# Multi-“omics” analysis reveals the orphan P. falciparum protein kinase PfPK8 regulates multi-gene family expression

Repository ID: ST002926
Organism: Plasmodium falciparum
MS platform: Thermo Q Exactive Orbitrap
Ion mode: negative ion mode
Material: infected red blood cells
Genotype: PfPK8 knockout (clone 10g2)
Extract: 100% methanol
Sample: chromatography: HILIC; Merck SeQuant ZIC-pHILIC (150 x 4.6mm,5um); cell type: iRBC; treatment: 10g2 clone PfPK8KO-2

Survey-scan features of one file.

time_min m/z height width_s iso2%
0.76 109.004 1.3e6 27 -
1.09 109.004 1.3e6 26 -
3.15 109.004 1.4e6 108 -
3.31 109.004 1.3e6 10 -
3.63 747.518 2.6e7 16 11
3.63 773.533 1.9e7 15 -
3.63 771.518 1.3e7 13 -
3.63 745.503 1.2e7 14 -
3.63 769.502 8.0e6 13 -
3.63 743.487 5.4e6 13 -
3.63 795.518 4.0e6 13 -
3.63 797.532 2.3e6 14 -
3.63 767.487 2.2e6 13 -
3.63 733.502 1.3e6 16 18
3.63 793.502 1.2e6 13 -
3.63 823.548 1.0e6 15 -
3.63 821.533 9.2e5 15 -
3.63 85.950 9.2e5 14 -
3.63 757.501 7.6e5 13 -
3.63 85.726 6.2e5 13 -
3.63 460.297 6.1e5 14 -
3.63 489.276 5.2e5 12 -
3.70 744.491 2.4e6 13 -
3.70 719.487 2.2e6 14 13
3.70 824.549 6.2e5 19 -
3.70 794.506 6.0e5 12 -
3.73 775.547 7.4e6 21 10
3.73 404.761 2.6e6 15 -
3.73 759.516 1.8e6 17 -
3.73 985.747 7.0e5 16 -
3.74 810.529 1.1e7 14 26
3.74 786.529 1.1e7 15 -
3.74 784.513 6.8e6 14 -
3.74 836.541 5.5e6 16 21
3.74 835.534 5.2e6 16 -
3.74 760.514 5.1e6 15 -
3.74 834.528 5.0e6 14 -
3.74 808.513 4.4e6 13 -
3.74 392.761 2.7e6 16 -
3.74 859.534 2.4e6 15 -
3.74 782.498 2.2e6 13 -
3.74 321.210 2.0e6 12 -
3.74 885.549 1.7e6 14 -
3.74 339.200 1.7e6 13 -
3.74 758.499 1.6e6 15 -
3.74 833.518 1.4e6 14 -
3.74 883.534 1.4e6 12 -
3.74 417.769 9.5e5 14 -
3.74 403.753 9.3e5 15 -
3.74 806.498 7.0e5 12 -
3.74 1011.762 6.6e5 15 -
3.74 1013.776 6.3e5 13 -
3.74 832.511 6.2e5 14 -
3.74 756.482 5.8e5 14 -
3.74 90.061 5.6e5 14 -
3.74 465.305 5.5e5 12 -
3.74 87.394 5.3e5 14 -
3.76 416.761 9.6e5 13 -
3.77 391.753 1.4e6 13 -
3.79 325.184 3.0e6 12 -
3.79 311.169 2.9e6 12 -
3.79 405.262 1.3e6 15 -
3.79 884.538 6.4e5 15 -
3.80 861.550 4.0e6 16 -
3.80 265.148 1.7e6 9 -
3.80 807.503 5.5e5 15 -
3.82 393.263 1.2e6 16 -
3.82 379.753 9.9e5 16 -
3.82 297.153 8.8e5 12 -
3.82 911.566 8.4e5 16 24
3.82 886.552 8.2e5 14 -
3.82 392.255 6.2e5 15 -
3.82 831.503 5.0e5 14 -
3.83 673.481 1.1e6 17 -
3.83 857.519 7.0e5 15 -
3.83 849.548 5.0e5 15 -
3.85 788.544 9.2e6 18 13
3.85 393.769 2.8e6 17 -
3.85 311.296 1.6e6 21 -
3.86 863.565 6.0e6 18 16
3.86 283.297 9.1e5 10 -
3.88 329.249 1.0e6 13 -
3.88 327.254 5.2e5 13 -
3.89 511.304 2.1e6 14 -
3.89 303.233 1.2e6 14 -
3.89 163.062 8.1e5 40 -
3.94 283.264 5.4e7 25 2
3.94 281.249 2.9e7 15 -
3.94 279.233 4.8e6 16 -
3.94 269.249 3.3e6 14 -
3.94 277.217 1.9e6 13 -
3.94 225.025 6.5e5 37 -
3.94 267.233 5.9e5 16 -
3.95 255.233 6.3e7 17 2
3.95 297.047 8.6e6 35 -
3.95 223.028 7.1e6 35 -
3.95 371.066 4.9e6 29 -
3.95 313.078 2.8e6 34 -
3.95 483.273 1.8e6 12 -
3.95 241.217 1.7e6 13 -
3.95 445.085 1.2e6 26 -
3.95 224.028 1.2e6 36 -
3.95 389.077 1.0e6 26 30
3.95 509.289 9.5e5 12 -
3.95 329.270 7.9e5 15 -
3.95 305.249 6.1e5 16 -
3.95 463.096 5.4e5 17 14
3.97 253.217 1.3e6 14 -
3.98 283.231 9.2e5 8 -
3.98 255.204 8.3e5 4 -
3.98 255.255 7.9e5 9 -
3.98 283.290 6.2e5 5 -
3.98 301.238 5.7e5 15 -
3.98 299.026 5.7e5 28 -
4.00 373.064 9.1e5 33 -
4.00 285.207 6.2e5 10 -
4.03 315.058 1.2e6 31 15
4.03 271.192 8.6e5 10 -
4.03 868.572 5.7e5 23 -
4.05 299.045 1.3e6 35 -
4.05 738.508 1.2e6 37 -
4.05 663.521 8.1e5 26 -
4.05 269.212 7.9e5 12 -
4.05 255.197 7.8e5 5 -
4.05 638.509 5.1e5 26 -
4.08 199.170 2.2e6 10 -
4.08 257.176 1.1e6 9 -
4.09 712.492 1.6e6 37 -
4.09 842.555 8.3e5 25 -
4.09 314.079 6.7e5 36 -
4.09 765.525 5.2e5 25 -
4.12 165.041 4.0e6 38 -
4.12 637.504 1.1e6 34 -
4.12 816.539 1.1e6 21 -
4.12 639.520 8.3e5 24 15
4.12 241.181 6.3e5 10 -
4.12 185.155 6.3e5 11 -
4.14 821.575 3.9e6 53 -
4.14 818.555 2.8e6 35 -
4.14 848.602 2.0e6 139 -
4.14 792.541 1.8e6 35 -
4.14 846.586 1.7e6 46 -
4.14 243.160 1.7e6 9 -
4.14 766.535 1.1e6 39 -
4.14 844.571 1.1e6 25 -
4.14 764.520 9.4e5 32 -
4.14 741.527 7.8e5 29 -
4.14 806.554 7.4e5 30 -
4.14 285.171 6.2e5 10 -
4.14 736.492 5.6e5 28 -
4.15 790.539 6.3e5 22 -
4.17 283.297 5.1e5 6 -
4.18 820.571 7.9e6 70 -
4.18 716.524 3.7e6 46 14
4.18 794.555 1.7e6 53 -
4.18 714.508 1.7e6 42 -
4.18 742.539 1.7e6 42 -
4.18 740.523 1.6e6 40 -
4.18 822.580 1.4e6 57 -
4.18 240.060 1.2e6 36 -
4.18 665.536 9.3e5 30 -
4.18 847.590 9.0e5 41 -
4.18 793.546 8.6e5 34 -
4.20 239.060 6.8e6 38 -
4.20 229.145 1.8e6 9 -
4.20 253.075 9.1e5 17 -
4.20 241.056 7.1e5 38 -
4.20 688.491 5.0e5 41 -
4.21 227.165 6.8e5 8 -
4.24 403.306 2.4e6 26 -
4.24 375.275 1.9e6 24 -
4.24 171.139 1.6e6 11 -
4.24 271.155 6.0e5 10 -
4.26 849.607 8.6e5 141 -
4.29 336.327 2.4e6 56 -
4.29 257.139 5.4e5 12 -
4.31 215.129 2.0e6 9 -
4.31 599.320 1.4e6 15 -
4.31 255.205 5.6e5 8 -
4.31 283.232 5.3e5 8 -
4.32 213.150 7.1e5 11 -
4.34 157.123 3.9e6 10 -
4.37 205.160 6.4e5 46 -
4.40 763.564 5.1e5 35 -
4.44 199.134 6.9e5 10 -
4.48 201.113 2.2e6 8 -
4.49 143.108 1.5e6 11 -
4.64 109.004 1.3e6 20 -
4.64 285.207 6.0e5 8 -
4.64 185.118 5.0e5 9 -
4.66 187.098 2.3e6 8 -
4.68 478.294 5.1e5 14 -
4.69 242.176 6.6e5 8 -
4.71 129.092 7.0e5 11 -
4.75 271.192 7.8e5 6 -
4.77 173.082 1.8e6 6 -
4.77 171.103 9.5e5 7 -
4.77 556.326 8.4e5 10 -
4.77 452.279 6.8e5 8 -
4.77 215.093 6.1e5 7 -
4.78 677.497 2.4e6 6 11
4.78 316.657 1.4e6 5 -
4.78 298.190 8.3e5 4 -
4.78 157.087 6.7e5 6 -
4.78 257.176 6.6e5 6 -
4.78 237.125 5.6e5 7 -
4.78 313.119 5.5e5 7 -
4.80 371.219 7.8e6 6 3
4.80 528.267 7.4e6 6 5
4.80 185.106 4.3e6 6 -
4.80 487.306 3.5e6 8 32
4.80 474.236 3.2e6 6 -
4.80 513.330 2.9e6 6 -
4.80 739.499 2.3e6 6 -
4.80 634.321 2.2e6 6 11
4.80 514.327 1.8e6 7 -
4.80 236.614 1.7e6 6 -
4.80 370.235 1.4e6 5 -
4.80 159.066 1.1e6 6 -
4.80 115.076 1.0e6 6 -
4.80 547.733 9.9e5 5 -
4.80 713.475 9.4e5 8 -
4.80 243.160 7.8e5 6 -
4.80 229.144 7.2e5 6 -
4.80 215.129 6.9e5 6 -
4.80 498.257 6.6e5 6 -
4.80 364.820 6.5e5 5 -
4.80 101.061 6.3e5 7 -
4.80 468.246 6.0e5 6 -
4.80 454.231 5.7e5 5 -
4.80 391.209 5.7e5 5 -
4.80 201.077 5.4e5 6 -
4.81 451.329 5.0e6 7 5
4.83 129.056 5.8e5 28 -
4.94 257.151 7.0e5 17 -
4.98 109.004 8.4e5 4 -
5.39 109.004 8.7e5 14 -
5.76 382.173 5.4e5 54 -
6.08 109.004 1.1e6 49 -
6.34 109.004 1.2e6 6 -
6.44 415.183 5.1e5 62 -
6.47 109.004 1.2e6 8 -
6.63 109.004 1.2e6 9 -
6.79 744.555 2.2e6 134 -
6.98 745.558 9.6e5 127 -
7.02 863.565 1.6e6 92 -
7.15 789.548 9.8e5 72 -
7.25 864.569 7.8e5 91 -
7.26 353.049 5.1e5 10 -
7.39 109.004 1.6e6 49 -
7.65 157.123 5.4e5 79 -
7.68 873.670 1.2e6 22 -
7.68 875.685 8.7e5 29 16
7.69 129.092 1.6e6 22 -
7.69 116.934 9.8e5 40 -
7.69 293.176 9.3e5 68 -
7.69 213.161 9.1e5 20 7
7.71 227.202 5.6e6 57 -
7.71 151.015 2.3e6 95 -
7.71 109.004 2.1e6 18 -
7.71 149.995 7.4e5 74 -
7.72 763.561 3.5e6 8 16
7.72 171.103 9.6e5 10 -
7.72 154.087 5.7e5 10 -
7.74 114.936 2.2e6 34 -
7.74 241.156 1.8e6 8 -
7.74 193.051 9.7e5 14 -
7.74 143.108 7.5e5 22 -
7.74 199.098 7.1e5 7 -
7.74 91.022 5.6e5 7 -
7.74 221.082 5.6e5 27 -
7.74 199.170 5.5e5 85 -
7.75 115.076 7.4e6 6 -
7.75 228.205 1.0e6 42 -
7.75 439.329 6.8e5 6 -
7.75 242.176 5.7e5 6 -
7.77 385.234 2.0e7 6 4
7.77 353.049 1.5e7 5 3
7.77 599.320 4.2e6 6 6
7.77 214.145 2.4e6 6 -
7.77 478.294 1.1e6 6 -
7.77 597.305 9.2e5 5 -
7.77 480.309 8.8e5 6 -
7.77 524.300 8.5e5 6 -
7.77 327.229 7.4e5 6 -
7.77 371.060 7.3e5 5 -
7.77 352.065 6.0e5 5 -
7.77 171.066 5.9e5 6 -
7.77 127.076 5.7e5 6 -
7.77 440.311 5.5e5 6 -
7.77 611.403 5.4e5 6 -
7.77 176.021 5.4e5 5 -
7.79 451.329 3.0e7 5 4
7.79 677.497 1.9e7 6 9
7.79 739.498 1.4e7 6 11
7.79 225.161 1.4e7 5 1
7.79 513.329 1.4e7 5 8
7.79 101.061 5.9e6 5 -
7.79 487.306 3.6e6 7 39
7.79 237.125 2.4e6 10 3
7.79 159.066 2.4e6 5 -
7.79 316.657 1.4e6 4 -
7.79 157.051 1.2e6 6 -
7.79 143.071 1.2e6 5 -
7.79 452.283 1.1e6 6 8
7.79 227.140 1.1e6 5 19
7.79 470.254 9.1e5 7 -
7.79 584.356 8.8e5 6 -
7.79 805.386 8.5e5 5 -
7.79 242.140 8.1e5 6 -
7.79 556.325 7.3e5 6 -
7.79 571.289 7.0e5 6 -
7.79 497.335 7.0e5 4 -
7.79 145.051 6.8e5 5 -
7.79 527.346 6.7e5 5 -
7.79 467.324 6.5e5 6 -
7.79 200.129 6.3e5 5 -
7.79 391.285 6.2e5 6 -
7.79 157.087 5.9e5 5 -
7.79 271.167 5.6e5 5 -
7.79 498.257 5.4e5 5 -
7.79 185.082 5.1e5 10 -
7.80 528.267 7.3e6 6 5
7.80 474.236 6.0e6 6 4
7.80 129.056 3.0e6 5 -
7.80 236.614 2.7e6 5 -
7.80 138.056 2.6e6 5 -
7.80 128.035 2.2e6 5 -
7.80 254.698 2.0e6 6 -
7.80 121.029 1.9e6 5 -
7.80 127.040 1.8e6 6 -
7.80 117.056 1.6e6 5 -
7.80 134.047 1.3e6 5 -
7.80 201.124 1.2e6 5 -
7.80 187.109 1.2e6 5 -
7.80 369.251 1.1e6 5 -
7.80 457.247 1.1e6 7 -
7.80 131.035 1.0e6 5 -
7.80 634.321 1.0e6 6 -
7.80 667.423 9.8e5 6 -
7.80 99.009 9.4e5 5 -
7.80 87.045 8.8e5 5 -
7.80 121.041 7.5e5 5 -
7.80 229.156 6.7e5 6 -
7.80 370.234 6.3e5 6 -
7.80 217.119 6.3e5 43 -
7.80 143.035 5.9e5 6 -
7.80 122.025 5.7e5 5 -
7.80 469.246 5.3e5 5 -
7.80 85.029 5.1e5 5 -
7.82 471.262 1.0e6 7 -
7.83 713.474 7.4e5 9 39
7.92 109.004 1.1e6 12 -
7.97 308.125 7.1e5 34 -
8.09 536.293 5.8e5 43 -
8.13 535.290 2.2e6 43 -
8.13 761.459 9.3e5 41 42
8.13 537.288 7.2e5 43 -
8.16 109.004 9.5e5 9 -
8.21 168.067 7.1e5 12 -
8.44 109.004 1.0e6 13 -
8.45 89.024 6.5e5 9 -
8.53 89.024 9.6e5 3 -
8.55 109.004 9.3e5 41 -
8.55 166.054 6.0e5 152 -
8.71 89.024 2.9e6 10 -
8.83 89.024 4.6e6 8 -
8.90 915.596 9.4e5 51 -
8.93 89.024 6.1e6 6 -
9.10 89.024 9.7e6 11 -
9.15 613.389 1.8e6 14 10
9.17 458.200 9.7e5 13 14
9.18 220.101 6.5e6 13 4
9.18 237.123 1.4e6 11 -
9.20 89.024 1.1e7 7 -
9.20 237.100 1.8e6 10 -
9.20 237.111 1.2e6 4 -
9.23 237.059 9.2e5 18 -
9.25 237.116 2.2e6 6 -
9.26 514.325 1.7e6 46 -
9.28 89.024 1.1e7 7 -
9.29 109.004 1.0e6 98 -
9.37 237.071 1.9e6 13 -
9.56 237.066 3.6e6 13 -
9.62 237.124 2.5e6 13 -
9.67 237.071 2.3e6 8 -
9.78 371.219 5.9e5 54 -
9.81 237.111 2.7e6 26 -
9.81 237.061 2.1e6 13 -
9.81 237.052 9.4e5 21 -
9.81 237.137 6.2e5 37 -
9.91 689.428 2.2e6 131 -
9.92 237.071 2.7e6 15 -
9.94 237.045 6.0e5 8 -
10.01 485.192 5.3e5 21 -
10.03 128.035 7.2e6 26 -
10.04 237.117 4.3e6 5 3
10.04 415.183 2.9e6 22 4
10.04 237.059 1.7e6 5 -
10.04 653.282 1.3e6 22 -
